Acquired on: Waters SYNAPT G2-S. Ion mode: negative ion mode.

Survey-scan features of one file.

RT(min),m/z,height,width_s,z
3.82,283.115,1.2e3,45,-
3.88,385.163,4.0e4,25,1
3.88,377.140,2.1e3,25,-
3.88,289.162,2.1e3,28,-
3.88,197.117,1.6e3,20,-
3.88,399.122,1.4e3,40,-
3.88,311.146,1.1e3,25,-
3.93,359.129,1.1e4,15,-
3.93,427.115,6.8e3,15,-
3.93,183.102,5.2e3,15,1
3.93,271.058,4.7e3,15,-
3.93,113.024,3.6e3,33,-
3.93,389.213,2.7e3,12,-
3.93,495.102,2.6e3,15,-
3.93,473.122,2.4e3,12,-
3.93,245.137,2.3e3,20,1
3.93,499.208,1.4e3,48,-
3.93,267.120,1.3e3,20,-
4.01,425.139,2.1e4,20,-
4.01,175.024,9.3e3,20,1
4.01,459.143,8.7e3,28,1
4.01,481.124,4.9e3,32,1
4.01,387.070,3.0e3,16,-
4.01,217.143,2.7e3,20,-
4.01,457.128,2.2e3,16,1
4.01,479.108,1.6e3,16,-
4.01,227.127,1.2e3,16,-
4.07,447.086,5.0e4,20,-
4.07,469.068,2.0e4,16,-
4.07,383.166,4.9e3,20,-
4.07,449.092,2.1e3,16,-
4.07,287.147,1.6e3,20,-
4.07,549.109,1.5e3,28,-
4.15,241.106,4.6e3,28,1
4.15,265.105,2.9e3,16,-
4.15,263.088,2.4e3,41,-
4.21,463.081,2.8e4,16,-
4.21,447.180,3.4e3,20,-
4.21,481.235,2.2e3,33,-
4.29,345.151,1.4e5,20,1
